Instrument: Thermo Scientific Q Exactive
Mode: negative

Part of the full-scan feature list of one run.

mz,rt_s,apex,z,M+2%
303.145,382,3.1e4,-,-
127.051,383,2.8e5,1,-
127.040,383,1.3e5,-,-
148.072,383,3.2e4,-,-
259.119,384,1.4e5,-,-
123.858,384,1.4e5,-,-
215.092,384,1.4e5,-,-
125.854,384,1.1e5,-,-
161.082,384,8.2e4,-,-
104.001,384,5.3e4,-,-
132.930,384,4.7e4,-,-
191.092,384,4.5e4,-,-
83.050,384,4.1e4,-,-
182.920,384,4.0e4,-,-
275.114,384,3.5e4,-,-
163.040,384,3.3e4,-,-
197.082,384,3.2e4,-,-
72.009,384,1.2e5,-,-
132.965,384,1.1e5,-,-
143.046,384,1.0e5,-,-
220.996,384,9.5e4,-,-
231.087,384,8.2e4,-,-
102.020,384,7.5e4,-,-
243.124,384,7.1e4,-,-
198.061,384,5.7e4,-,-
273.134,384,5.4e4,-,-
184.919,384,4.5e4,-,-
271.228,384,3.6e4,-,-
299.202,384,3.4e4,-,-
350.045,384,3.1e4,-,-
174.992,385,2.1e5,-,-
201.071,385,1.8e5,-,-
72.993,385,1.0e5,-,-
236.971,385,7.5e4,-,-
203.092,385,7.4e4,-,-
165.040,385,7.0e4,-,-
172.961,385,4.8e4,-,-
124.899,385,4.7e4,-,-
275.150,385,3.3e4,-,-
159.066,385,2.8e5,-,-
233.103,385,6.8e4,-,-
120.038,385,3.9e4,-,-
257.139,385,3.5e4,-,-
182.922,386,8.3e4,-,-
130.051,386,6.7e4,-,-
272.086,386,4.8e4,-,-
158.082,386,3.6e4,-,-
217.105,386,3.2e4,-,-
123.946,387,1.5e5,-,-
133.051,387,1.3e5,-,-
143.915,387,1.3e5,-,-
125.945,387,1.2e5,-,-
104.069,387,6.7e4,-,-
149.046,387,5.3e4,-,-
146.054,387,4.0e4,-,-
163.061,387,4.0e4,-,-
180.923,387,2.4e5,-,-
218.006,387,2.0e5,-,-
234.976,387,1.6e5,-,-
175.061,387,1.4e5,-,-
159.869,387,1.1e5,-,-
183.005,387,4.1e4,-,-
208.020,387,4.0e4,-,-
262.024,387,3.6e4,-,-
157.871,388,1.1e5,-,-
141.895,388,8.2e4,-,-
138.860,388,7.5e4,-,-
157.872,388,2.5e5,-,-
139.897,388,2.4e5,-,-
125.855,388,1.2e5,-,-
104.001,388,7.2e4,-,-
107.045,388,5.4e4,-,-
141.894,388,5.3e4,-,-
136.862,389,1.3e5,-,-
290.023,389,7.0e4,-,-
148.052,389,5.7e4,-,-
188.018,389,3.6e4,-,-
189.013,389,3.8e5,-,-
231.060,389,1.3e5,-,-
226.801,389,1.1e5,-,-
268.041,389,7.2e4,-,-
154.942,389,3.7e4,-,-
212.835,390,3.8e5,-,-
214.833,390,3.3e5,-,-
224.803,390,2.3e5,-,-
225.796,390,2.1e5,-,-
178.815,390,5.7e4,-,-
144.028,390,4.5e4,-,-
248.013,390,4.5e4,-,-
143.892,390,4.4e4,-,-
227.794,390,4.4e4,-,-
246.005,390,4.1e4,-,-
124.007,391,1.1e5,-,-
152.986,391,8.5e4,-,-
201.113,391,5.6e4,-,-
176.817,391,4.3e4,-,-
231.124,391,3.2e4,-,-
117.010,391,4.3e4,-,-
228.799,391,3.9e4,-,-
105.039,392,2.0e5,-,-
169.849,392,9.7e4,-,-
103.031,392,6.0e4,-,-
156.912,392,5.5e4,-,-
129.039,392,5.2e4,-,-
179.035,392,3.3e4,-,-
145.070,392,1.0e5,-,-
128.939,392,7.0e4,-,-
249.840,392,6.8e4,-,-
181.014,392,5.4e4,-,-
137.905,392,5.3e4,-,-
154.942,392,4.6e4,-,-
183.898,392,4.0e4,-,-
174.932,392,3.4e4,-,-
205.867,392,3.4e4,-,-
179.919,392,3.2e4,-,-
247.843,393,1.7e5,-,-
144.958,393,1.6e5,-,-
245.845,393,1.6e5,-,-
227.937,393,1.0e5,-,-
105.019,393,4.3e4,-,-
84.022,393,3.4e4,-,-
168.028,394,2.1e5,-,-
202.072,394,5.9e4,-,-
115.940,394,4.0e4,-,-
123.989,394,3.9e4,-,-
240.876,394,3.8e4,-,-
248.999,394,3.5e4,-,-
148.024,394,2.2e5,-,-
238.877,394,1.3e5,-,-
99.009,394,1.1e5,-,-
130.931,394,1.0e5,-,-
167.851,394,8.5e4,-,-
144.030,394,6.1e4,-,-
141.071,395,3.7e5,-,-
236.879,395,1.5e5,-,-
217.836,395,1.4e5,-,-
250.031,395,9.8e4,-,-
228.049,395,7.5e4,-,-
166.996,395,6.3e4,-,-
104.069,395,6.1e4,-,-
100.040,395,6.0e4,-,-
288.120,395,5.4e4,-,-
231.023,395,5.4e4,-,-
140.035,395,3.0e5,-,-
215.838,395,2.9e5,-,-
216.830,395,1.0e5,-,-
229.992,395,5.6e4,-,-
236.988,395,4.6e4,-,-
203.869,395,3.2e4,-,-
96.046,396,2.1e5,-,-
184.025,396,1.7e5,-,-
171.848,396,4.2e4,-,-
140.963,397,3.6e5,-,-
149.056,397,4.8e4,-,-
229.108,397,3.7e4,-,-
187.109,397,3.6e4,-,-
263.114,397,3.2e4,-,-
123.946,398,1.3e5,-,-
125.945,398,1.0e5,-,-
83.049,398,5.4e4,-,-
306.247,398,3.7e4,-,-
307.073,398,3.7e4,-,-
305.045,399,3.1e4,-,-
187.097,399,1.9e5,-,-
88.988,399,6.3e4,-,-
117.010,399,5.2e4,-,-
410.061,399,4.5e4,-,-
189.077,400,5.7e4,-,-
304.061,400,5.0e4,-,-
157.051,401,8.9e4,-,-
95.952,401,6.2e4,-,-
104.002,401,3.5e4,-,-
205.072,401,1.3e5,-,-
321.087,401,9.7e4,-,-
272.089,401,8.3e4,-,-
350.040,401,7.1e4,-,-
140.964,401,5.5e4,-,-
105.961,401,4.4e4,-,-
173.057,401,3.7e4,-,-
187.109,402,3.7e4,-,-
86.025,402,1.0e5,-,-
187.061,402,9.0e4,-,-
125.855,403,8.9e4,-,-
132.966,403,8.1e4,-,-
73.020,403,3.9e4,-,-
71.013,404,3.7e5,-,-
118.014,404,3.7e5,-,-
348.087,404,9.7e4,-,-
254.034,404,4.1e4,-,-
123.858,404,1.0e5,-,-
123.947,405,1.1e5,-,-
125.945,405,8.5e4,-,-
219.087,405,7.8e4,-,-
166.023,406,3.3e4,-,-
141.071,407,3.8e5,-,-
173.082,407,8.8e4,-,-
398.120,407,7.3e4,-,-
237.084,407,4.4e4,-,-
187.109,407,4.5e4,-,-
132.086,408,4.1e4,-,-
148.991,410,4.1e4,-,-
256.091,411,7.4e4,-,-
187.109,411,6.1e4,-,-
175.092,411,4.0e4,-,-
87.045,411,9.9e4,-,-
143.035,412,4.8e4,-,-
394.135,412,3.6e4,-,-
105.017,413,3.2e5,-,-
273.053,414,1.8e5,-,-
207.081,414,1.0e5,-,-
217.072,414,5.3e4,-,-
355.056,414,4.6e4,-,-
140.963,417,3.8e5,-,-
83.001,417,5.4e4,-,-
104.021,417,1.5e5,-,-
122.976,417,3.6e4,-,-
202.072,418,3.3e4,-,-
141.071,419,3.7e5,-,-
160.061,419,1.7e5,-,-
152.002,419,9.1e4,-,-
119.976,420,9.4e4,-,-
131.035,423,3.6e5,1,-
320.092,423,2.7e5,1,-
296.052,423,1.0e5,-,-
347.103,424,2.4e5,1,-
144.067,424,2.0e5,-,-
83.049,424,4.7e4,-,-
140.963,424,3.7e5,-,-
170.046,424,8.5e4,-,-
126.056,426,1.3e5,-,-
483.133,427,4.8e4,-,-
129.019,430,2.9e5,-,-
341.109,430,2.6e5,1,-
122.025,430,1.5e5,-,-
404.105,430,6.5e4,-,-
148.052,430,6.1e4,-,-
242.052,430,4.8e4,-,-
74.033,430,3.8e4,-,-
413.124,430,3.9e4,-,-
99.009,431,1.6e5,-,-
204.971,431,9.9e4,-,-
166.014,431,3.7e5,1,-
193.035,431,2.3e5,-,-
199.055,431,3.7e4,-,-
148.052,433,7.6e4,-,-
140.963,433,3.5e5,-,-
212.093,433,1.3e5,-,-
270.942,433,4.1e4,-,-
206.058,435,3.5e4,-,-
161.045,436,3.7e5,-,-
247.119,436,3.2e4,-,-
140.963,439,3.4e5,-,-
177.040,440,7.2e4,-,-
141.070,440,3.5e5,1,-
140.963,444,3.4e5,-,-
123.858,444,8.7e4,-,-
290.023,444,5.5e4,-,-
94.030,445,1.3e5,-,-
125.855,445,6.8e4,-,-
332.034,445,5.2e4,-,-
83.001,445,5.1e4,-,-
304.115,445,5.5e4,-,-
182.009,446,1.2e5,-,-
141.070,447,3.4e5,-,-
288.120,447,1.3e5,-,-
337.063,447,6.5e4,-,-
519.075,447,4.0e4,-,-
228.049,448,1.7e5,-,-
403.556,448,5.6e4,-,-
250.031,448,2.1e5,1,-
132.965,448,1.9e5,-,-
74.024,448,1.4e5,-,-
133.063,448,1.1e5,-,-
315.081,448,9.5e4,-,-
359.045,448,5.1e4,-,-
97.994,448,3.9e4,-,-
149.056,449,1.8e5,-,-
100.031,449,1.4e5,-,-
231.023,449,1.4e5,-,-
497.093,449,6.3e4,-,-
147.043,449,5.1e4,-,-
144.030,449,4.0e4,-,-
140.962,449,3.5e4,-,-
100.040,449,3.3e4,-,-
123.946,450,9.3e4,-,-
138.860,450,8.6e4,-,-
123.858,450,7.0e4,-,-
125.855,450,5.6e4,-,-
312.172,450,4.0e4,-,-
117.010,450,3.2e4,-,-
146.103,451,1.1e5,-,-
156.998,451,6.8e4,-,-
123.947,451,7.2e4,-,-
475.111,451,3.5e4,-,-
140.964,452,3.4e5,-,-
117.010,453,4.7e4,-,-
141.071,454,3.3e5,-,-
306.248,454,1.1e5,-,-
132.965,454,3.2e5,-,-
173.057,454,9.1e4,-,-
301.217,454,3.4e4,-,-
413.170,455,4.8e4,-,-
289.129,455,4.4e4,-,-
353.149,455,3.7e4,-,-
272.089,455,2.3e5,1,-
321.087,455,1.6e5,-,-
329.062,455,1.1e5,-,-
410.062,455,8.5e4,-,-
235.991,455,6.8e4,-,-
245.103,455,6.5e4,-,-
372.022,455,4.7e4,-,-
344.032,455,4.5e4,-,-
335.171,455,3.1e4,-,-
307.073,456,8.2e4,-,-
635.142,456,6.9e4,-,-
613.160,456,6.6e4,-,-
138.029,456,5.3e4,-,-
305.045,456,5.1e4,-,-
288.066,456,4.4e4,-,-
217.992,456,4.1e4,-,-
241.012,456,3.1e4,-,-
236.988,456,2.5e5,-,-
72.993,456,1.6e5,-,-
74.024,456,1.5e5,-,-
116.007,456,1.3e5,-,-
92.034,456,6.9e4,-,-
657.124,456,5.3e4,-,-
189.040,456,5.2e4,-,-
404.044,456,5.0e4,-,-
239.998,456,3.3e4,-,-
71.014,457,3.2e5,-,-
304.061,457,1.3e5,-,-
117.011,457,8.0e4,-,-
307.075,457,7.3e4,-,-
159.011,457,7.0e4,-,-
279.035,458,1.2e5,-,-
679.106,458,5.9e4,-,-
330.054,458,5.1e4,-,-
91.031,458,4.8e4,-,-
305.056,458,3.8e4,-,-
137.061,458,3.2e4,-,-
350.040,458,1.7e5,1,-
95.952,458,9.9e4,-,-
432.043,458,6.8e4,-,-
254.078,458,3.8e4,-,-
73.020,458,3.4e4,-,-
118.014,459,3.0e5,-,-
306.041,459,7.7e4,-,-
224.068,459,4.7e4,-,-
111.947,459,4.3e4,-,-
140.963,459,3.3e5,-,-
276.029,459,3.2e4,-,-
79.957,460,1.4e5,-,-
305.904,460,1.0e5,-,-
83.001,460,4.8e4,-,-
148.906,461,1.8e5,-,-
200.945,461,3.9e4,-,-
125.950,461,3.6e4,-,-
83.050,461,3.3e4,-,-
98.956,461,7.5e4,-,-
181.135,461,4.6e4,-,-
410.563,463,3.7e4,-,-
141.070,464,3.3e5,-,-
186.104,464,1.7e5,-,-
88.040,464,1.1e5,-,-
100.004,464,7.7e4,-,-
140.963,465,3.1e5,-,-
135.040,465,8.3e4,-,-
326.188,465,3.1e4,-,-
123.946,467,7.3e4,-,-
140.964,467,1.7e5,-,-
133.064,468,1.4e5,-,-
133.033,468,3.8e4,-,-
267.065,468,3.7e4,-,-
132.966,469,1.6e5,-,-
140.963,470,3.2e5,-,-
83.050,470,3.2e4,-,-
98.949,471,7.3e4,-,-
125.854,471,5.4e4,-,-
140.964,472,2.5e5,-,-
83.049,473,5.4e4,-,-
141.071,473,3.2e5,-,-
179.038,474,1.5e5,1,-
142.051,474,5.1e4,-,-
123.946,475,7.2e4,-,-
125.945,475,5.6e4,-,-
182.043,476,4.9e4,-,-
140.963,477,3.1e5,-,-
112.041,479,9.2e4,-,-
148.906,479,2.9e5,-,-
101.981,479,3.6e4,-,-
221.800,480,1.6e5,-,-
179.038,480,1.5e5,-,-
394.135,481,4.8e4,-,-
606.074,482,1.7e5,1,-
140.963,484,3.2e5,-,-
217.108,484,3.9e4,-,-
141.070,484,3.1e5,-,-
302.534,484,7.7e4,2,-
219.562,484,5.7e4,-,-
